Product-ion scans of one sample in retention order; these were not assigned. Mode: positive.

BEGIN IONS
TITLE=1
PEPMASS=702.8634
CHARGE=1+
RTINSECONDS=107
90.9770 10
158.9640 17
226.9512 100
294.9385 5
362.9258 17
430.9131 5
END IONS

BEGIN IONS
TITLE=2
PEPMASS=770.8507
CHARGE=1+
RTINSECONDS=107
90.9770 10
158.9639 16
226.9511 100
294.9390 6
362.9259 24
430.9135 11
498.9005 1
END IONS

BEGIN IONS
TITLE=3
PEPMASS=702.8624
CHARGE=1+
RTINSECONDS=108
90.9770 10
158.9639 15
226.9512 100
294.9384 6
362.9259 21
430.9146 5
596.3721 1
630.4823 1
END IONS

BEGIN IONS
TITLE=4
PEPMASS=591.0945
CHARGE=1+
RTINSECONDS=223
50.0118 4
82.0414 5
83.1013 5
127.1606 4
170.8927 5
307.0423 100
325.0423 9
337.0432 12
337.0801 5
354.2033 6
419.0852 13
437.0936 10
END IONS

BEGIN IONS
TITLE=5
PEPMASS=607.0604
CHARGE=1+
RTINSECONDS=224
182.9845 3
211.0268 5
227.0213 4
237.0073 7
250.7886 4
251.0224 8
255.0175 30
269.0332 10
273.0277 32
279.0167 7
297.0281 18
315.0385 5
323.0067 18
327.8276 3
341.0175 44
353.0371 4
359.0286 4
371.0435 8
389.0548 12
398.3756 3
399.0379 24
417.0489 67
435.0593 100
453.0700 18
477.0670 4
521.0595 7
END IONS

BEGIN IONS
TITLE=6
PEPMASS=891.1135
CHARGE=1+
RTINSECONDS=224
64.9995 3
72.0468 4
177.1651 5
255.0165 7
273.0275 10
297.0273 15
323.0074 8
341.0181 35
341.0533 7
389.0545 7
395.3106 6
399.0399 12
417.0500 62
435.0594 100
453.0703 15
459.0588 6
477.0694 15
503.0516 11
521.0599 38
607.0590 12
END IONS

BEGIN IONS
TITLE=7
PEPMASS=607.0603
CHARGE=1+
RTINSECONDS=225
120.1580 4
211.0265 6
227.0229 6
237.0058 6
251.0219 7
255.0174 30
269.0320 9
273.0284 29
279.0179 6
280.1050 5
297.0273 27
323.0069 13
341.0172 38
371.0440 7
389.0525 21
399.0385 26
406.4976 5
417.0482 66
431.4695 5
435.0594 100
453.0709 18
458.4480 5
477.0656 6
502.9695 5
END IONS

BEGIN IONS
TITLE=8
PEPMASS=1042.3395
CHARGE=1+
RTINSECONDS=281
82.8724 3
137.0233 80
155.0333 3
163.0388 100
181.0507 4
299.0755 16
307.0811 9
325.0913 10
337.0829 6
337.1227 6
377.1217 4
763.7637 3
END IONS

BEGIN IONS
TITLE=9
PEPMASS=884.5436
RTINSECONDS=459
197.1107 1
279.8449 1
318.8357 1
322.9208 1
371.3527 1
387.1732 1
473.1963 3
474.2053 4
500.2182 1
505.5450 1
506.2308 3
517.2238 3
529.2255 1
530.2285 2
533.2172 16
534.2241 8
545.2178 36
546.2229 4
547.2334 20
548.2371 11
562.2581 6
573.2119 1
574.2184 5
577.2442 1
579.2598 2
580.2600 1
605.2385 33
606.2456 28
607.2534 19
608.2579 17
745.8801 1
852.5177 7
856.5397 3
884.5430 100
END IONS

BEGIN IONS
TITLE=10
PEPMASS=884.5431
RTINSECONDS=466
473.1965 3
474.2053 3
500.2197 1
506.2315 3
517.2218 3
519.2012 1
529.2214 1
530.2321 2
533.2176 17
534.2241 8
545.2177 33
546.2239 3
547.2336 18
548.2371 11
562.2568 7
573.2119 1
574.2190 4
575.2291 1
579.2599 1
580.2626 2
590.2484 1
591.2299 1
605.2388 35
606.2457 26
607.2533 16
607.3533 1
608.2578 14
852.5173 7
856.5434 2
857.5454 1
884.5427 100
END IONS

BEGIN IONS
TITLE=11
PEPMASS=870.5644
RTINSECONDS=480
459.2169 3
460.2248 2
491.2434 1
492.2515 2
503.2447 1
505.2264 1
516.2510 1
519.2383 11
520.2466 7
531.2383 10
532.2455 1
533.2545 6
534.2572 2
548.2775 6
559.2348 1
560.2399 2
576.2742 1
577.2450 1
591.2599 11
592.2667 27
593.2744 6
594.2789 3
838.5390 3
870.5635 100
END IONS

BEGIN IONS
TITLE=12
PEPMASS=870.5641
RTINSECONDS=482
459.2169 3
460.2249 3
491.2439 1
492.2520 3
503.2443 1
505.2231 1
516.2542 1
519.2385 10
520.2463 7
531.2391 12
532.2461 1
533.2542 6
534.2608 1
548.2779 6
559.2347 1
560.2407 2
577.2432 1
591.2599 12
592.2665 27
593.2748 7
594.2802 3
838.5389 3
870.5636 100
END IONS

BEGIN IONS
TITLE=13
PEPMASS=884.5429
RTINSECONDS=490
473.1974 2
474.2035 4
502.2326 1
506.2281 2
517.2258 3
530.2301 2
533.2175 16
534.2255 11
545.2177 31
546.2227 3
547.2332 15
547.3195 1
548.2374 8
562.2562 6
573.2120 2
574.2230 4
579.2598 1
580.2664 1
590.2519 1
605.2387 36
606.2455 29
607.2535 13
608.2567 9
623.6226 1
824.5106 1
852.5154 7
856.5451 2
857.5637 1
884.5428 100
END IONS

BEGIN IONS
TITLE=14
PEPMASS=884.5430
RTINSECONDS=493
295.7509 1
316.8564 1
461.2258 1
473.1958 3
474.2035 4
500.2201 1
501.1933 1
506.2329 2
517.2228 3
519.2080 1
530.2346 3
533.2173 18
534.2248 8
545.2178 32
546.2227 3
547.2332 17
548.2362 8
562.2578 7
573.2136 2
574.2181 4
579.2591 2
580.2613 1
590.2528 1
605.2386 34
606.2460 28
607.2534 14
608.2584 12
852.5156 9
856.5482 2
884.5436 100
END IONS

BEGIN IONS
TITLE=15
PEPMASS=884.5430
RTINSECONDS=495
327.9031 1
386.2214 1
473.1969 4
474.2058 3
500.2164 1
501.1885 1
506.2253 2
517.2240 3
530.2287 3
533.2182 16
534.2250 8
545.2184 34
546.2209 3
547.2328 17
548.2363 11
562.2559 7
573.2123 1
574.2184 4
579.2584 2
580.2662 1
590.2523 1
593.0042 1
605.2389 36
606.2456 29
606.3462 1
607.2539 15
608.2576 15
793.0895 1
824.5287 1
852.5190 7
856.5494 3
884.5430 100
END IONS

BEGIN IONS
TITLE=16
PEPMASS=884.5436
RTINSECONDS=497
199.1703 1
272.0978 1
304.6975 1
461.2312 1
473.2000 2
474.2049 3
475.2133 1
506.2303 3
517.2244 3
530.2301 2
533.2179 17
534.2261 9
545.2183 33
546.2234 3
547.2328 15
548.2372 9
562.2577 7
573.2134 2
574.2220 3
579.2539 2
580.2648 1
605.2386 34
606.2462 30
607.2529 12
608.2591 11
745.8241 1
852.5181 7
856.5417 2
884.5435 100
END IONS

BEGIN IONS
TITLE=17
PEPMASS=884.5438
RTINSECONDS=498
332.3598 1
473.1940 3
474.2053 2
500.2208 1
506.2327 2
511.5313 1
517.2239 3
530.2300 2
533.2181 15
534.2249 8
545.2180 28
546.2237 2
547.2330 15
547.3172 1
548.2372 10
562.2555 6
573.2153 2
574.2163 3
579.2593 2
580.2679 1
590.2537 1
605.2389 31
606.2460 25
607.2534 13
608.2581 13
608.3499 1
852.5201 5
856.5493 2
884.5444 100
END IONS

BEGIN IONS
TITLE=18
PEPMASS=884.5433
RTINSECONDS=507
173.9902 1
374.9070 1
473.1980 3
474.2026 2
475.2090 1
506.2327 2
517.2227 3
530.2299 2
533.2169 16
534.2261 6
545.2179 29
546.2281 3
547.2342 22
548.2363 16
562.2581 6
574.2205 4
579.2629 2
580.2617 2
605.2383 31
605.3289 2
606.2458 26
607.2538 20
608.2591 17
745.8447 2
852.5192 5
856.5458 3
884.5438 100
END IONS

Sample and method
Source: Siderasis fuscata
Instrument: Orbitrap Fusion
Run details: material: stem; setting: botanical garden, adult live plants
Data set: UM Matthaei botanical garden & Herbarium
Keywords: Plant peptides
